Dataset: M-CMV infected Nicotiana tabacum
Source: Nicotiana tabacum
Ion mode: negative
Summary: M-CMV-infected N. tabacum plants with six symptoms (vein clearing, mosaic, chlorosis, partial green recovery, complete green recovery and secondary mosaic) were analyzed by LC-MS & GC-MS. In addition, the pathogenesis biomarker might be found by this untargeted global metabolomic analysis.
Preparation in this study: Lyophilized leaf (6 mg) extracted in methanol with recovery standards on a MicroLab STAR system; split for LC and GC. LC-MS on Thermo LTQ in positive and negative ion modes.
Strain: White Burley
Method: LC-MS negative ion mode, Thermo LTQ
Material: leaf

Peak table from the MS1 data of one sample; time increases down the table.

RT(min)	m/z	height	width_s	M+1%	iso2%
2.93	457.2	7.1e2	3	-	-
2.93	569.0	6.5e2	5	-	-
2.93	510.3	5.4e2	5	-	-
2.93	715.6	5.4e2	5	-	-
2.93	344.1	4.8e2	5	-	-
2.93	548.0	4.7e2	3	-	-
2.93	236.1	4.5e3	2	-	-
2.93	385.2	4.2e3	3	26	-
2.93	622.3	4.0e3	3	41	-
2.93	638.2	3.8e3	2	-	-
2.93	246.0	3.6e3	2	-	-
2.93	841.2	2.7e3	4	70	-
2.93	439.1	2.5e3	3	40	21
2.93	464.1	2.0e3	4	-	-
2.93	843.1	1.8e3	2	41	22
2.93	263.2	1.6e3	3	-	-
2.93	859.1	1.6e3	2	-	-
2.93	641.3	1.6e3	2	-	-
2.93	624.3	1.5e3	2	29	-
2.93	435.3	1.1e3	3	-	-
2.93	383.2	1.1e3	4	-	-
2.93	465.1	1.1e3	2	-	-
2.93	849.9	1.1e3	1	-	-
2.93	330.1	1.0e3	2	-	-
2.93	259.1	1.0e3	4	-	-
2.93	298.1	8.8e2	5	-	-
2.93	545.6	8.0e2	2	-	-
2.93	982.6	7.4e2	3	-	-
2.93	537.2	7.1e2	3	-	-
2.93	570.1	6.2e2	2	-	-
2.93	346.2	6.1e2	3	-	-
2.93	258.2	5.6e2	6	-	-
2.93	407.3	5.0e2	4	-	-
2.94	467.2	2.4e3	3	-	-
2.94	839.0	2.0e3	2	60	-
2.94	347.3	1.3e3	4	36	27
2.94	272.2	1.2e3	2	-	-
2.94	536.3	1.2e3	2	-	-
2.94	451.2	1.1e3	5	-	-
2.94	361.4	8.2e2	3	-	-
2.94	238.0	8.0e2	3	-	-
2.94	329.5	7.9e2	3	-	-
2.94	887.4	7.9e2	4	-	-
2.94	710.4	7.7e2	3	-	-
2.94	709.3	6.8e2	3	-	-
2.94	691.4	6.8e2	5	-	-
2.94	847.7	6.0e2	2	-	-
2.94	826.0	5.9e2	2	-	-
2.94	544.2	5.8e2	3	-	-
2.95	322.2	1.0e3	2	-	-
2.95	313.0	8.6e2	7	-	-
2.95	542.2	8.5e2	4	-	-
2.95	343.3	6.2e2	4	-	-
2.95	909.0	5.7e2	3	-	-
2.95	540.1	5.6e2	8	-	-
2.96	350.6	9.2e2	2	-	-
2.96	447.2	5.4e2	4	-	-
2.96	665.3	4.8e2	3	-	-
2.97	593.3	2.7e3	2	22	-
2.97	414.3	2.3e3	1	29	-
2.97	377.1	1.3e3	3	-	-
2.97	96.2	1.0e3	6	-	-
2.97	391.4	6.0e2	5	-	-
2.97	659.0	8.1e2	6	49	-
2.97	551.3	7.9e2	2	-	-
2.97	412.3	5.9e2	5	-	-
2.97	376.3	4.8e2	6	-	-
2.98	519.1	1.4e3	4	32	-
2.98	744.3	1.0e3	4	-	-
2.98	265.2	5.1e2	5	-	-
2.99	404.2	7.5e2	8	-	-
2.99	303.2	6.3e2	6	-	-
2.99	251.2	6.2e2	3	-	-
2.99	538.1	5.5e2	4	-	-
3.00	366.2	2.9e3	2	34	14
3.00	429.2	1.6e3	3	20	-
3.01	887.4	9.3e2	3	31	-
3.01	449.2	8.6e2	9	-	-
3.02	411.2	7.2e2	4	-	-
3.02	280.5	5.5e2	11	-	-
3.02	692.2	4.8e2	8	-	-
3.02	227.2	3.7e3	3	-	-
3.02	716.3	2.5e3	2	-	-
3.02	205.1	1.3e3	4	-	-
3.02	341.1	1.1e3	3	22	-
3.02	477.4	6.4e2	3	-	-
3.03	193.0	2.2e3	12	-	-
3.03	357.3	1.6e3	4	-	-
3.03	871.3	1.3e3	2	48	-
3.03	436.1	5.6e2	7	-	-
3.03	353.1	4.8e2	9	-	-
3.04	215.2	2.5e3	3	22	-
3.04	375.2	1.1e3	2	-	-
3.04	397.1	9.8e2	2	-	-
3.04	272.9	8.0e2	9	-	-
3.04	370.3	7.4e2	2	-	-
3.04	371.3	5.0e2	2	-	-
3.05	403.2	2.0e3	5	-	-
3.05	177.1	1.7e3	42	-	-
3.05	821.2	1.2e3	2	48	-
